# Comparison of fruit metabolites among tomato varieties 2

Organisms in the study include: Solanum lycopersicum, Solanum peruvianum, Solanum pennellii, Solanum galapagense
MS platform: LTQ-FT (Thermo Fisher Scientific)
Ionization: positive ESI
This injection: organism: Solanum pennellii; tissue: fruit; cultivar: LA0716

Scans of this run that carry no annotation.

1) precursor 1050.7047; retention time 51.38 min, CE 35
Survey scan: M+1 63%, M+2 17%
strong (>30%): 839.8038
medium (5-30%): 748.4628 1023.7120 788.9172 804.8357

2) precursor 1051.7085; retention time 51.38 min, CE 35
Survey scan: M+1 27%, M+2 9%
strong (>30%): 626.2603 934.5730 981.4142 722.3514 831.5079 751.7809 891.4403 966.5526 1023.1322 1007.5913 980.4219
medium (5-30%): 657.2831 1032.8220 922.7843

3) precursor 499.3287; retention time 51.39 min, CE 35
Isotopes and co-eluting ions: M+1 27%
strong (>30%): 299.2292 411.2198 397.1165
medium (5-30%): 197.0424 309.0378 211.0815 183.0528
weak (<5%): 281.1578 215.0532 348.6652 480.7866 481.7070

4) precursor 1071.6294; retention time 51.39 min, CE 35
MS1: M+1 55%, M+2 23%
strong (>30%): 496.6035 498.5307
medium (5-30%): 419.3029 499.5037 572.4113 932.4604 973.8717 954.3301 938.4355 421.3329

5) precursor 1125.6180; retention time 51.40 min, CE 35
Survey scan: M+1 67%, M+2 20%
strong (>30%): 1066.5917 1067.5983
medium (5-30%): 1106.6473 1107.6953 995.6589
weak (<5%): 1096.5754 1038.6564 996.6794 864.4747

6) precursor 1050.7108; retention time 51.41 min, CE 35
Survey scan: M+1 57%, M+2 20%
strong (>30%): 867.4388

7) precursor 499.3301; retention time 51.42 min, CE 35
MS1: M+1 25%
strong (>30%): 299.1134 397.2240 411.1608
medium (5-30%): 309.1309 197.0621 183.1664 211.0712
weak (<5%): 215.0962 281.0515 481.2566 489.5175 330.1580

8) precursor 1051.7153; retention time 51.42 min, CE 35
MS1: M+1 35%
strong (>30%): 852.5875 813.2338 770.3610 876.4066 981.0328 938.3894
medium (5-30%): 1034.9614 421.0808 923.6554 721.1256

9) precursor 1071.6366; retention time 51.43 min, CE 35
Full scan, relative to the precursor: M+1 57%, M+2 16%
strong (>30%): 497.5089 496.3095 827.3290 499.3623
medium (5-30%): 419.1351 791.0554 1027.3645 1043.6658 420.3630 399.3461 989.8978 800.8107 313.9402 337.3587

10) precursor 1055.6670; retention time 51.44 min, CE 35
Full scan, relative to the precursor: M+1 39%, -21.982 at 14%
strong (>30%): 539.3761
medium (5-30%): 970.4884 703.3731 740.3280 498.3864 682.3500 655.6249 420.4187 456.3844 841.7114
weak (<5%): 762.8996 878.9088 964.5790

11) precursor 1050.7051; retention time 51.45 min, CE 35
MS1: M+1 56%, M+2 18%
strong (>30%): 933.7836 387.1791 979.2980 1022.7227 732.1106 764.8193
medium (5-30%): 707.6276

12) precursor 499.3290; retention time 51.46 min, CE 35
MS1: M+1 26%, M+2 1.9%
strong (>30%): 397.1563 299.2167 411.1304 197.0256
medium (5-30%): 183.0631 210.8622 309.1764 481.3529
weak (<5%): 490.3301 379.3941 316.9989 281.3369 378.7514 215.1970

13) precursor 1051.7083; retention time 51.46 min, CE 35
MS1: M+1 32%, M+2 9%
strong (>30%): 980.5319 1033.5623 1023.6775 597.4391 773.2640 415.1109 842.3353
medium (5-30%): 598.5522 867.1252 402.1776

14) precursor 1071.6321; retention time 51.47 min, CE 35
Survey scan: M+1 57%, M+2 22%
strong (>30%): 496.2867 498.5568 497.5173
medium (5-30%): 403.2464 499.2565 819.4205 420.8209 843.8566
weak (<5%): 537.5770 671.3261 473.3213 363.0752 321.2856

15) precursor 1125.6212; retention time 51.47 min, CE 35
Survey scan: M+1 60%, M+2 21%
strong (>30%): 1066.6984 1067.6111
medium (5-30%): 1106.6281 1066.0687 1107.6697 995.6418
weak (<5%): 1096.5884 996.6635 1038.6140 864.4552 1039.6250 1097.6498

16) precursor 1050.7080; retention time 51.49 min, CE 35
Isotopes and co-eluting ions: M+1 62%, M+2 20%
strong (>30%): 795.1394 1023.4272 491.2502 925.4287 934.5109 1031.3809
medium (5-30%): 750.5857 761.1223 980.2361

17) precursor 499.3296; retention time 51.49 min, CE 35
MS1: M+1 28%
strong (>30%): 299.1292 411.1510 397.1974
medium (5-30%): 197.0044 309.1124 183.2001 211.0345
weak (<5%): 379.2558 317.1384 215.0103 281.0595 480.9190

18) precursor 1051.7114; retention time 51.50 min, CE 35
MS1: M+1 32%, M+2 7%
strong (>30%): 573.1096 787.7668 842.6119 973.7120 1023.5074 981.6570 1033.9900
medium (5-30%): 454.0316 562.7761 1004.8939 982.2808

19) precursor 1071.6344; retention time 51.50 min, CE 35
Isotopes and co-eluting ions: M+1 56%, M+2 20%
strong (>30%): 497.3605 496.3323
medium (5-30%): 669.3741 498.4327 1035.5664 735.1797 524.5182 652.7964 419.5124 405.4286 421.2368 872.7324 337.0517
weak (<5%): 391.1627

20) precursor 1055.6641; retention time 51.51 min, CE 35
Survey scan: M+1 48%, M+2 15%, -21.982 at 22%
strong (>30%): 539.3534
medium (5-30%): 983.8889
weak (<5%): 984.6575 980.6726 594.8676 962.8856 1028.5978 740.8112 602.7296 999.7214

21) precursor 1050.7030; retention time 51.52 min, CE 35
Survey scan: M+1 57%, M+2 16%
strong (>30%): 433.2645 849.6869 315.0384 934.7451
medium (5-30%): 677.4258 597.5713 992.1165 948.6936

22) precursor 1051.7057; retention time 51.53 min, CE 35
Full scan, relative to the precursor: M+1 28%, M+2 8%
strong (>30%): 763.1461 849.5533 1033.3772
medium (5-30%): 809.2771 863.6990 850.6144 1021.7075 706.3749 517.2557 994.2860

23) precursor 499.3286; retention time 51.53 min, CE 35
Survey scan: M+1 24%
strong (>30%): 299.1256 397.2324 411.2155
medium (5-30%): 196.9516 183.1892 210.9839 309.1041
weak (<5%): 327.1682 378.8817 280.9692 490.3279 199.2541 317.0604

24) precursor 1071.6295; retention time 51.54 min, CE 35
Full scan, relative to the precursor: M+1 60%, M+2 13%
strong (>30%): 497.3516 496.3868 498.4596
medium (5-30%): 420.1100 791.4632 687.3124 845.6881 499.7388 419.4274
weak (<5%): 394.1048 479.3197 985.4736 339.3961 686.6737

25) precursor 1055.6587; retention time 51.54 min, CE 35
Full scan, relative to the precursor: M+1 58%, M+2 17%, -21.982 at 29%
strong (>30%): 539.2810
medium (5-30%): 963.9604 497.6808 893.0919 371.1194 998.4362 516.8525 894.0425
weak (<5%): 795.4562 570.5773 783.7449 985.7067 949.8788 601.2448

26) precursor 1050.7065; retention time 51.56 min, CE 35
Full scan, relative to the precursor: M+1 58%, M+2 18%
strong (>30%): 1023.3750 398.7188 695.5255 593.3933
medium (5-30%): 753.6464

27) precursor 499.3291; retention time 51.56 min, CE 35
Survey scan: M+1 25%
strong (>30%): 299.1360 397.2240 411.2515
medium (5-30%): 197.0322 211.0140 309.1140 183.2010
weak (<5%): 229.0269 354.9151 480.8698 378.8422

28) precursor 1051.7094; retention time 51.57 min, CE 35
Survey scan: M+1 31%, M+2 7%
strong (>30%): 980.6639 776.6269 1033.1238
medium (5-30%): 816.1274 779.2837 1033.7471 598.5598

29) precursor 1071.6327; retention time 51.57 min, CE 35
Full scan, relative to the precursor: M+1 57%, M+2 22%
strong (>30%): 497.7749 496.4925
medium (5-30%): 1043.6357 498.6688 524.7763 602.7369 478.2373 499.4512 653.3636 1038.0924 772.3342 479.1082
weak (<5%): 716.9828 586.1245

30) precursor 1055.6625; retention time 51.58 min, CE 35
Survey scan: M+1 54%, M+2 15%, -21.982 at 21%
strong (>30%): 539.2799 897.4792
medium (5-30%): 1027.7512 1037.3839 1019.8153 419.3939 996.8475 984.6832 773.2324 468.5630 339.2375 964.5302 727.6299
weak (<5%): 949.5703

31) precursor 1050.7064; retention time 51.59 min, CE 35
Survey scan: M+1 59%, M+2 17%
strong (>30%): 980.8831 881.9902 868.6184 748.3087
medium (5-30%): 1022.6274 937.6456 1033.6904

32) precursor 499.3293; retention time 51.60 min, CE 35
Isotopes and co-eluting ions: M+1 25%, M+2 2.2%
strong (>30%): 299.1263 397.2188 411.2973
medium (5-30%): 197.0848 210.9771 183.1004 309.0944 410.6727 481.4646
weak (<5%): 484.0861 327.3452 355.0750 165.1289 365.3252

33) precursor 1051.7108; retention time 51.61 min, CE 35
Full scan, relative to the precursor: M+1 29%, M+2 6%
strong (>30%): 934.6334 989.1774 850.5654 753.5790
medium (5-30%): 1033.7012 748.5585 595.1682 980.1719 870.2379 840.6537

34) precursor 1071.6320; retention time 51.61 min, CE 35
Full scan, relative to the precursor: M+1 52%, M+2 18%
strong (>30%): 497.6522 496.5339
medium (5-30%): 1033.7161 419.4239 499.5377
weak (<5%): 642.5315 621.1713

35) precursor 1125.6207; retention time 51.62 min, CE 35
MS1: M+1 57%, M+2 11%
strong (>30%): 1066.5857 1067.6082
medium (5-30%): 1106.6143 1107.6382 995.7004
weak (<5%): 996.7327 1096.6213 1038.6149 864.5127

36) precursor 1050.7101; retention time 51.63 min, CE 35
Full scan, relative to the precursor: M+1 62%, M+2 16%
strong (>30%): 656.0631 961.4187 796.4137 990.1685 726.8633 1001.9147 947.5831
medium (5-30%): 499.4835 765.4592

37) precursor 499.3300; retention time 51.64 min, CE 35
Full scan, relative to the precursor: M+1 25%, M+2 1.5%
strong (>30%): 299.1395 397.2065 411.1514
medium (5-30%): 197.0501 183.1506 211.1029 309.2770 393.2517
weak (<5%): 243.2921 332.7136 308.3365 490.2566 418.2094

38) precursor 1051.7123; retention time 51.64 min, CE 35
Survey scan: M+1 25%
strong (>30%): 1024.6576 581.8199 1007.8651 810.4012 765.4973 852.2791 512.2374 645.4251 708.4958 981.4998
medium (5-30%): 921.4912 980.6965 857.8323 940.9685

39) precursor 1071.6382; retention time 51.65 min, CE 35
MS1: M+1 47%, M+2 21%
strong (>30%): 496.4037 497.1263 498.0385 419.3749 1007.3232
medium (5-30%): 680.4955 498.7612 983.3787 681.7832 402.9188 967.6897 437.2837 452.4960 1054.4683

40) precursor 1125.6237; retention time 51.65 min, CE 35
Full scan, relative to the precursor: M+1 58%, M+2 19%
strong (>30%): 1066.5542 1067.5906
medium (5-30%): 1107.6218 1106.5791 995.5247 996.5939
weak (<5%): 1039.5737 1038.6543 1097.5911 1096.5396 899.5734

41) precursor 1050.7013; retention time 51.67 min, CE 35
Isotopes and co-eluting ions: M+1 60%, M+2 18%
strong (>30%): 771.4725 1014.5427
medium (5-30%): 867.7501 848.9600 743.6226 597.6038

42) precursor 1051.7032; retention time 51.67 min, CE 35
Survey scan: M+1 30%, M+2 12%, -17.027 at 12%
strong (>30%): 816.1273 1023.7444 1033.4124 934.6783 834.1669
medium (5-30%): 965.4115 981.3562 1024.7373 868.3408 852.3112 980.5173 786.5383 757.1119 562.2401

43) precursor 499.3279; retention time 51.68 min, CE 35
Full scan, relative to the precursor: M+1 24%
strong (>30%): 299.1227 397.2235 411.2162 197.0926
medium (5-30%): 309.1448 210.9128 481.2855 183.0322 393.0965
weak (<5%): 450.2464 413.4739 280.9037 383.4153 316.9098

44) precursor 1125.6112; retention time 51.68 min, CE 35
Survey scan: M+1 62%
strong (>30%): 1066.5964 1067.6167
medium (5-30%): 1106.6028 1107.6150 995.6187
weak (<5%): 1096.6027 1038.6908 996.6143

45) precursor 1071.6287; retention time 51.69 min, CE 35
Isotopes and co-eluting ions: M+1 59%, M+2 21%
strong (>30%): 496.7781 497.6836
medium (5-30%): 420.1183 509.5012 418.3897 903.7848 498.4152 730.5649 850.1285 547.4370 399.3303 634.2903 1043.5835 525.2996

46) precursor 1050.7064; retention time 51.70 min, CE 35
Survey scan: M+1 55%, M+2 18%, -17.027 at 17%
strong (>30%): 980.4873 849.7534 639.6300
medium (5-30%): 1032.6528 884.5294 952.7842 989.6594 848.5676
weak (<5%): 497.0142

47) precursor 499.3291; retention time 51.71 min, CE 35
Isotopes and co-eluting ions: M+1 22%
strong (>30%): 299.0739 397.2331 411.2012
medium (5-30%): 197.1381 211.0362 309.0238 461.3706
weak (<5%): 276.2593 327.2844 303.2010 357.0547 337.1403 318.9158 383.4613

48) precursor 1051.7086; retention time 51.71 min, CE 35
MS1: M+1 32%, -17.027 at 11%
strong (>30%): 917.7159 981.2764 939.3019 806.5945 725.1108 948.6764
medium (5-30%): 822.5476 1013.2205 966.3569 722.4387 850.9086 935.2368 980.2852 707.5316

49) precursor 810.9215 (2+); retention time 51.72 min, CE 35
strong (>30%): 736.5516 679.7769
medium (5-30%): 680.4927 1164.5024 722.6279 737.5106 793.1631 788.5392 787.7553 1221.4105 665.7556 1065.4453 1165.5815 666.4302

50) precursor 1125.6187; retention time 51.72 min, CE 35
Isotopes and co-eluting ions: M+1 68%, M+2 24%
strong (>30%): 1066.5854 1067.6064
medium (5-30%): 1106.5895 1107.5900 995.6770
weak (<5%): 996.6025 1096.5305 1038.6389 864.4310 1039.6746 1097.6089

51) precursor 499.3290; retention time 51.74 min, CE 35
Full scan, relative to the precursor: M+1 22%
strong (>30%): 299.0867 397.1603 411.1407
medium (5-30%): 197.0307 309.1492 211.1707 215.0154 373.3357 281.2320 327.3467
weak (<5%): 490.4807 317.2277 424.7500 481.1966

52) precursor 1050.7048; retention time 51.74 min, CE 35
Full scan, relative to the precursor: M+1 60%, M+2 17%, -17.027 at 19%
strong (>30%): 709.8650 768.2351 655.4673 935.0762 886.6218 431.7485 610.6021 1031.6667 823.2054
medium (5-30%): 1022.8176 987.5583 597.4559

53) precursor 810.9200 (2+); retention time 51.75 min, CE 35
strong (>30%): 736.3642 737.0154 680.0143 788.0783
medium (5-30%): 1164.4956 722.6463 1165.5199 666.5008 793.2135 1221.5964 1065.4779 680.9241 665.8285 727.6942

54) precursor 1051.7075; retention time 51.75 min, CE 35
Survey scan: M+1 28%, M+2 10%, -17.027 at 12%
strong (>30%): 1033.7871 850.5813 965.7439 932.4219 887.8683 842.7076 849.9087 993.4662 1008.4879
medium (5-30%): 598.4858 981.6427 934.5829 822.6951 823.6117

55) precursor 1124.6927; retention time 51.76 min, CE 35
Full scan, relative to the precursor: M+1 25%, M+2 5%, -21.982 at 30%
strong (>30%): 1066.5789 1065.6373
medium (5-30%): 1106.5634 1105.5826 995.5842
weak (<5%): 994.5797 1038.6873 1067.5524 1096.6892 1095.6669

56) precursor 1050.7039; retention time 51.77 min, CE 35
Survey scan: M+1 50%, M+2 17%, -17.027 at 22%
strong (>30%): 1023.0994 949.7115 1033.7902 512.4080 948.5059 771.5412
medium (5-30%): 993.7927 895.5690 978.4573 553.1738 736.4591 695.7401 750.5735 1024.1234

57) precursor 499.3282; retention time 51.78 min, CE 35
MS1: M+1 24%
strong (>30%): 299.2093 411.1259 397.1894 196.8469
medium (5-30%): 481.3714 309.1622 317.3864 291.2369 199.2348 280.1888 183.0414 490.8520
weak (<5%): 413.1852 211.2016

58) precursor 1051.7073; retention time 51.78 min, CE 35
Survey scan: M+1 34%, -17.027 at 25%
strong (>30%): 868.7871 772.8203 1033.3492 867.7578 1034.3672 867.1392 980.6666 722.5264 963.7828 1002.0380 933.9836 981.6174 934.7202 695.7651

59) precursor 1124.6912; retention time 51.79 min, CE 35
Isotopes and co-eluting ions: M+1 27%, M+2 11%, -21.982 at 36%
strong (>30%): 1066.5492
medium (5-30%): 1106.5907 995.6035
weak (<5%): 1067.5873 1038.5753 1096.7903 864.4890 994.8300

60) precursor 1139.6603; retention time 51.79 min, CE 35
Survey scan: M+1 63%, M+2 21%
strong (>30%): 1081.5132 1121.5652
weak (<5%): 1111.6293 1082.5176 1010.5371 1053.5509
